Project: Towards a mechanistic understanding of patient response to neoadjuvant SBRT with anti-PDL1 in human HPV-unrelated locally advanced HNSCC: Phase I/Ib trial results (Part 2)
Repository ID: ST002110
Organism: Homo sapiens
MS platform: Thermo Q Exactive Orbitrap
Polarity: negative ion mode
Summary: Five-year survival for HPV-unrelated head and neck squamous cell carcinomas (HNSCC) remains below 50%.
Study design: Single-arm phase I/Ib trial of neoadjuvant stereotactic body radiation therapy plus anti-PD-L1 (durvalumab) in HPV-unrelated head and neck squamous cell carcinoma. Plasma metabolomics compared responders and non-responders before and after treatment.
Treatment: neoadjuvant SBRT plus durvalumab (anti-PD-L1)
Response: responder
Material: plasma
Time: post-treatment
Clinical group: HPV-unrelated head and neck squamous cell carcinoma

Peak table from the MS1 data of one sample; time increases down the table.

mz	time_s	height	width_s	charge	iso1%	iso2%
118.997	233	1.0e4	5	-	-	-
240.870	234	1.0e5	17	-	-	-
161.099	234	4.6e4	12	-	-	-
241.074	234	2.8e4	13	-	-	-
118.898	234	2.2e4	8	-	-	-
116.958	234	1.1e4	8	-	-	-
299.099	234	1.0e5	14	-	-	-
95.979	234	8.3e4	25	-	-	-
237.871	234	7.6e4	18	-	-	-
346.993	234	6.7e4	25	-	-	-
111.007	234	5.6e4	11	-	-	-
239.871	234	4.1e4	17	-	-	-
143.914	234	4.0e4	8	-	-	-
242.872	234	3.9e4	22	-	-	-
129.018	234	2.9e4	14	-	-	-
173.008	234	2.8e4	11	-	-	-
147.029	234	2.8e4	10	-	-	-
310.855	234	1.9e4	9	-	-	-
232.979	234	1.5e4	26	-	-	-
233.077	234	1.3e4	8	-	-	-
110.968	234	1.2e4	3	-	-	-
217.071	234	1.2e4	7	-	-	-
145.013	234	1.0e4	9	-	-	-
159.029	234	9.8e3	4	-	-	-
236.887	234	7.9e3	2	-	-	-
171.909	234	3.0e4	7	-	-	-
215.067	234	1.6e4	14	-	-	-
306.960	234	1.4e4	8	-	-	-
219.175	234	9.2e3	3	-	-	-
126.018	234	9.1e3	3	-	-	-
244.931	234	8.2e3	3	-	-	-
164.512	235	9.0e3	6	-	-	-
308.855	235	9.2e3	5	-	-	-
196.894	236	6.0e4	10	-	-	-
138.889	236	5.2e4	13	-	-	-
66.010	236	1.7e4	7	-	-	-
176.935	236	1.6e4	9	-	-	-
306.857	236	1.6e4	9	-	-	-
80.010	236	1.5e4	18	-	-	-
208.934	236	1.4e4	13	-	-	-
314.857	236	1.2e4	5	-	-	-
199.170	236	3.6e4	12	-	-	-
312.855	236	3.1e4	8	-	-	-
309.856	236	1.9e4	8	-	-	-
161.912	236	1.7e4	10	-	-	-
98.965	236	1.3e4	8	-	-	-
365.003	236	1.2e4	11	-	-	-
151.039	236	1.2e4	19	-	-	-
98.974	236	9.2e3	5	-	-	-
104.034	236	8.0e3	5	-	-	-
272.883	236	9.2e4	14	-	-	-
184.954	236	1.7e4	9	-	-	-
632.172	236	1.5e4	8	-	-	-
176.894	236	1.4e4	11	-	-	-
110.071	236	1.4e4	27	-	-	-
300.100	236	1.0e4	5	-	-	-
139.039	236	8.7e3	8	-	-	-
149.060	236	8.5e3	6	-	-	-
200.949	237	2.2e4	9	-	-	-
290.945	237	1.5e4	6	-	-	-
294.831	237	1.5e5	6	1	25	11
214.859	237	2.7e4	8	-	-	-
218.852	237	1.5e4	8	-	-	-
349.005	237	1.4e4	16	-	-	-
234.819	237	1.1e4	4	-	-	-
156.004	237	9.9e3	10	-	-	-
311.856	237	9.7e3	7	-	-	-
264.952	237	8.7e3	5	-	-	-
125.023	237	8.2e3	8	-	-	-
192.910	238	6.9e4	13	-	-	-
217.853	238	5.5e4	9	-	-	-
244.939	238	3.7e4	8	-	-	-
340.796	238	3.4e4	8	-	-	-
175.071	238	2.3e4	14	-	-	-
337.796	238	2.0e4	9	-	-	-
273.883	238	2.0e4	13	-	-	-
119.043	238	1.5e4	9	-	-	-
292.837	238	1.3e4	6	-	-	-
353.010	238	1.1e4	20	-	-	-
158.949	238	1.1e4	3	-	-	-
184.985	238	9.4e3	4	-	-	-
144.110	238	8.5e3	7	-	-	-
132.945	238	1.2e4	11	-	-	-
210.930	238	9.4e3	9	-	-	-
123.007	238	9.4e3	11	-	-	-
134.058	238	7.6e3	3	-	-	-
339.796	239	1.6e4	7	-	-	-
336.795	239	1.3e4	7	-	-	-
338.795	239	2.6e4	8	-	-	-
334.797	239	1.7e4	10	-	-	-
426.022	239	2.8e4	21	-	-	-
342.798	239	1.4e4	7	-	-	-
219.175	239	9.0e3	4	-	-	-
183.015	239	7.7e3	2	-	-	-
89.013	241	7.6e4	26	-	-	-
174.946	241	5.1e4	24	-	-	-
291.083	241	4.3e4	15	-	-	-
196.909	241	3.9e4	21	-	-	-
201.904	241	2.0e4	24	-	-	-
207.105	241	1.9e4	19	-	-	-
124.058	241	1.9e4	13	-	-	-
158.046	241	1.9e4	19	-	-	-
115.989	241	1.6e4	26	-	-	-
129.044	241	1.6e4	21	-	-	-
123.066	241	1.4e4	13	-	-	-
152.082	241	1.3e4	19	-	-	-
227.041	241	1.2e4	3	-	-	-
172.070	241	1.2e4	11	-	-	-
131.060	241	1.1e4	20	-	-	-
126.066	241	8.9e3	4	-	-	-
199.097	241	8.7e3	6	-	-	-
110.968	241	8.1e3	6	-	-	-
93.021	241	8.1e3	5	-	-	-
239.104	241	8.0e3	4	-	-	-
97.028	241	8.0e3	5	-	-	-
236.887	241	7.5e3	4	-	-	-
211.073	241	7.3e3	4	-	-	-
115.005	242	4.3e4	31	-	-	-
216.088	242	2.2e4	15	-	-	-
210.078	242	1.4e4	17	-	-	-
215.093	242	1.1e4	5	-	-	-
183.102	242	8.0e3	3	-	-	-
224.094	242	7.9e3	3	-	-	-
149.082	242	9.7e3	3	-	-	-
197.082	242	8.6e3	8	-	-	-
173.995	242	7.9e3	5	-	-	-
115.029	242	3.1e4	23	-	-	-
143.035	242	1.8e4	14	-	-	-
154.927	242	1.6e4	21	-	-	-
210.925	242	1.5e4	20	-	-	-
505.988	242	1.4e4	22	-	-	-
204.088	242	1.3e4	15	-	-	-
151.069	242	1.1e4	17	-	-	-
134.054	242	9.4e3	7	-	-	-
222.124	242	9.0e3	5	-	-	-
243.100	242	8.2e3	3	-	-	-
134.058	242	6.9e3	4	-	-	-
169.051	243	1.6e4	20	-	-	-
139.061	243	1.3e4	16	-	-	-
196.062	243	1.2e4	13	-	-	-
108.038	243	1.2e4	10	-	-	-
230.104	243	1.2e4	10	-	-	-
155.035	243	1.1e4	14	-	-	-
351.012	243	1.0e4	11	-	-	-
149.071	243	9.6e3	4	-	-	-
158.054	243	8.6e3	9	-	-	-
170.071	243	7.5e3	3	-	-	-
131.035	243	1.2e5	16	1	9	-
174.886	243	1.4e4	16	-	-	-
368.985	243	1.2e4	9	-	-	-
149.060	243	9.6e3	4	-	-	-
156.943	243	6.4e3	4	-	-	-
164.977	244	2.1e4	11	-	-	-
117.044	245	2.7e4	23	-	-	-
182.988	245	1.5e4	9	-	-	-
220.913	245	1.5e4	12	-	-	-
207.945	245	1.5e4	30	-	-	-
76.957	245	1.4e4	14	-	-	-
222.936	245	1.3e4	11	-	-	-
184.874	245	1.0e4	6	-	-	-
176.983	245	1.1e5	12	-	-	-
204.970	245	3.3e4	8	-	-	-
156.920	245	3.1e4	25	-	-	-
92.926	245	2.4e4	23	-	-	-
228.931	245	2.4e4	7	-	-	-
191.093	245	2.1e4	11	-	-	-
178.902	245	2.0e4	12	-	-	-
214.073	245	1.9e4	14	-	-	-
228.088	245	1.3e4	14	-	-	-
200.057	245	1.2e4	16	-	-	-
118.968	245	1.2e4	17	-	-	-
196.868	245	1.2e4	3	-	-	-
209.004	245	1.2e4	8	-	-	-
155.946	245	8.3e3	19	-	-	-
125.059	245	8.0e3	3	-	-	-
200.954	245	7.8e3	6	-	-	-
74.960	245	3.2e4	14	-	-	-
232.965	245	3.0e4	7	-	-	-
194.988	245	1.9e4	9	-	-	-
131.043	245	1.5e4	19	-	-	-
117.002	245	1.5e4	26	-	-	-
156.964	245	1.1e4	8	-	-	-
160.934	245	9.6e3	4	-	-	-
128.979	245	9.3e3	10	-	-	-
99.005	246	1.6e5	13	-	-	-
134.972	246	1.3e5	16	-	-	-
163.061	246	1.2e5	13	-	-	-
100.984	246	8.7e4	21	-	-	-
152.977	246	7.1e4	9	-	-	-
149.046	246	5.6e4	14	-	-	-
166.993	246	5.3e4	10	-	-	-
218.949	246	4.3e4	8	-	-	-
110.043	246	4.0e4	27	-	-	-
181.008	246	3.9e4	9	-	-	-
116.971	246	3.7e4	11	-	-	-
164.956	246	3.5e4	14	-	-	-
138.909	246	2.7e4	24	-	-	-
190.072	246	2.6e4	16	-	-	-
213.001	246	2.4e4	14	-	-	-
188.938	246	2.4e4	5	-	-	-
178.972	246	2.4e4	20	-	-	-
104.952	246	2.2e4	13	-	-	-
180.925	246	2.0e4	8	-	-	-
94.924	246	1.9e4	13	-	-	-
198.965	246	1.7e4	11	-	-	-
118.950	246	1.7e4	21	-	-	-
150.961	246	1.4e4	9	-	-	-
142.061	246	1.2e4	10	-	-	-
164.963	246	1.2e4	9	-	-	-
238.833	246	1.1e4	21	-	-	-
103.029	246	1.1e4	20	-	-	-
176.057	246	1.0e4	11	-	-	-
142.948	246	9.5e3	7	-	-	-
178.978	246	8.7e3	4	-	-	-
136.014	246	8.3e3	3	-	-	-
170.046	246	8.2e3	4	-	-	-
146.965	246	7.5e3	3	-	-	-
182.922	246	6.6e3	3	-	-	-
246.981	246	1.7e4	8	-	-	-
218.068	246	9.0e3	12	-	-	-
142.995	246	8.6e3	11	-	-	-
256.926	246	7.0e3	3	-	-	-
135.055	247	5.4e4	19	-	-	-
162.959	247	5.0e4	8	-	-	-
190.954	247	4.5e4	8	-	-	-
174.066	247	2.5e4	14	-	-	-
369.982	247	2.4e4	10	-	-	-
254.961	247	2.4e4	16	-	-	-
176.046	247	1.9e4	21	-	-	-
156.954	247	1.8e4	11	-	-	-
176.082	247	1.7e4	16	-	-	-
188.057	247	1.5e4	16	-	-	-
172.051	247	1.4e4	15	-	-	-
208.920	247	1.4e4	7	-	-	-
131.081	247	1.2e4	11	-	-	-
147.019	247	1.2e4	13	-	-	-
270.942	247	1.0e4	4	-	-	-
164.065	247	9.1e3	9	-	-	-
221.067	247	8.7e3	9	-	-	-
165.066	247	8.4e3	5	-	-	-
185.046	247	7.4e3	4	-	-	-
190.061	248	1.4e4	18	-	-	-
178.962	248	1.3e4	15	-	-	-
199.062	248	1.1e4	11	-	-	-
184.915	248	9.0e3	14	-	-	-
190.887	248	8.7e3	9	-	-	-
172.141	248	7.7e3	5	-	-	-
140.070	248	7.2e3	4	-	-	-
164.045	249	5.6e4	18	-	-	-
104.024	249	5.5e4	23	-	-	-
111.055	249	3.8e4	23	-	-	-
83.031	249	3.3e4	25	-	-	-
193.072	249	2.8e4	21	-	-	-
184.949	249	2.6e4	10	-	-	-
206.897	249	1.7e4	12	-	-	-
157.011	249	1.1e4	25	-	-	-
217.072	249	1.1e4	13	-	-	-
163.050	249	1.0e4	21	-	-	-
220.083	249	8.7e3	7	-	-	-
216.013	249	7.4e3	5	-	-	-
140.985	249	1.6e5	28	-	-	-
121.039	249	1.0e5	23	-	-	-
102.955	249	5.9e4	14	-	-	-
160.050	249	5.2e4	13	-	-	-
166.061	249	4.7e4	21	-	-	-
146.035	249	4.6e4	24	-	-	-
178.061	249	4.6e4	18	-	-	-
94.028	249	4.5e4	24	-	-	-
151.050	249	3.9e4	28	-	-	-
179.056	249	3.7e4	15	-	-	-
152.938	249	2.8e4	18	-	-	-
151.061	249	2.5e4	12	-	-	-
137.045	249	2.3e4	20	-	-	-
147.055	249	2.3e4	17	-	-	-
85.039	249	2.2e4	15	-	-	-
231.937	249	2.2e4	20	-	-	-
128.958	249	2.0e4	9	-	-	-
96.044	249	2.0e4	28	-	-	-
194.939	249	1.9e4	18	-	-	-
112.050	249	1.8e4	9	-	-	-
177.041	249	1.7e4	13	-	-	-
168.077	249	1.6e4	18	-	-	-
137.054	249	1.6e4	15	-	-	-
160.062	249	1.5e4	17	-	-	-
180.972	249	1.5e4	9	-	-	-
123.038	249	1.3e4	20	-	-	-
158.035	249	1.3e4	15	-	-	-
135.038	249	1.2e4	22	-	-	-
207.088	249	1.2e4	17	-	-	-
99.055	249	1.2e4	7	-	-	-
232.083	249	1.2e4	12	-	-	-
203.057	249	1.1e4	23	-	-	-
92.013	249	9.9e3	19	-	-	-
125.071	249	9.6e3	2	-	-	-
215.067	249	6.9e3	4	-	-	-
108.044	250	1.9e4	23	-	-	-
191.056	250	2.1e4	21	-	-	-
153.066	250	1.9e4	23	-	-	-
163.966	250	1.2e4	8	-	-	-
145.097	250	9.6e3	21	-	-	-
141.984	250	8.9e3	18	-	-	-
167.056	251	1.3e4	22	-	-	-
126.066	251	8.4e3	5	-	-	-
144.922	251	2.5e4	15	-	-	-
157.061	251	2.3e4	40	-	-	-
240.945	251	2.2e4	18	-	-	-
196.072	251	1.1e4	9	-	-	-
154.935	251	1.0e4	13	-	-	-
130.058	251	9.1e3	6	-	-	-
123.007	251	8.6e3	6	-	-	-
208.072	251	7.7e3	4	-	-	-
181.072	252	1.1e4	12	-	-	-
118.028	252	6.7e3	7	-	-	-
145.039	252	6.7e3	4	-	-	-
125.023	252	5.9e3	6	-	-	-
162.018	253	9.0e3	3	-	-	-
174.040	254	6.4e3	6	-	-	-
182.988	254	1.1e4	5	-	-	-
115.001	254	9.8e3	5	-	-	-
159.040	255	6.6e3	7	-	-	-
122.043	255	5.7e3	5	-	-	-
115.002	256	1.1e4	7	-	-	-
139.039	256	7.9e3	7	-	-	-
98.970	256	7.7e3	5	-	-	-
165.018	256	6.7e3	5	-	-	-
206.905	256	6.5e3	4	-	-	-
104.010	256	6.1e3	3	-	-	-
112.026	256	5.6e3	4	-	-	-
190.887	256	7.3e3	9	-	-	-
200.903	256	7.0e3	5	-	-	-
156.004	256	6.6e3	8	-	-	-
346.055	256	6.5e3	3	-	-	-
130.956	256	6.0e3	8	-	-	-
163.966	257	7.6e3	12	-	-	-
152.034	257	6.5e3	4	-	-	-
109.998	257	7.0e3	38	-	-	-
206.897	258	8.9e3	7	-	-	-
154.086	258	7.0e3	5	-	-	-
100.014	258	5.8e3	6	-	-	-
162.019	258	6.6e3	30	-	-	-
173.056	259	8.1e3	5	-	-	-
110.974	259	7.1e3	8	-	-	-
128.009	259	6.9e3	3	-	-	-
172.027	259	6.0e3	2	-	-	-
166.025	259	4.6e3	3	-	-	-
132.922	259	3.8e4	44	-	-	-
190.928	259	8.0e3	20	-	-	-
144.044	259	7.7e3	11	-	-	-
170.081	259	7.0e3	15	-	-	-
106.048	259	6.6e3	15	-	-	-
391.021	259	5.2e3	7	-	-	-
123.007	260	7.3e3	34	-	-	-
92.963	260	6.2e3	36	-	-	-
161.099	260	5.4e3	17	-	-	-
136.897	260	1.1e4	11	-	-	-
157.024	260	6.6e3	5	-	-	-
184.985	260	6.1e3	5	-	-	-
217.853	260	6.0e3	15	-	-	-
177.859	261	5.1e3	4	-	-	-
174.860	261	6.8e3	7	-	-	-
75.027	262	6.1e3	5	-	-	-
172.141	262	5.2e3	3	-	-	-
346.055	262	5.0e3	4	-	-	-
131.035	262	1.9e4	4	-	-	-
181.072	262	5.6e3	8	-	-	-
144.065	263	5.5e3	5	-	-	-
130.094	263	5.3e3	9	-	-	-
169.122	264	6.8e3	32	-	-	-
178.858	264	6.7e3	9	-	-	-
190.887	264	6.0e3	4	-	-	-
142.061	264	5.7e3	32	-	-	-
96.976	264	2.3e4	3	-	-	-
152.034	265	6.7e3	12	-	-	-
207.105	265	6.6e3	16	-	-	-
156.990	265	4.7e3	3	-	-	-
212.849	265	6.4e3	3	-	-	-
102.063	265	5.7e3	4	-	-	-
148.014	266	6.2e3	20	-	-	-
121.014	266	6.1e3	3	-	-	-
133.014	266	5.8e3	18	-	-	-
128.009	266	5.6e3	4	-	-	-
106.003	266	5.5e3	6	-	-	-
117.019	266	7.4e3	3	-	-	-
145.024	266	5.3e3	6	-	-	-
119.946	266	4.2e3	3	-	-	-
131.045	267	1.2e4	5	-	-	-
93.000	268	6.0e3	3	-	-	-
134.023	268	4.7e3	14	-	-	-
96.976	269	2.0e4	2	-	-	-
172.105	269	5.7e3	4	-	-	-
154.086	269	5.4e3	7	-	-	-
155.946	269	4.8e3	5	-	-	-
152.082	269	4.2e3	2	-	-	-
190.061	269	3.9e3	5	-	-	-
131.035	269	1.8e4	5	-	-	-
183.066	269	4.7e3	4	-	-	-
154.013	269	4.5e3	2	-	-	-
123.044	269	3.8e3	5	-	-	-
106.003	270	6.5e3	4	-	-	-
96.031	270	4.1e3	10	-	-	-
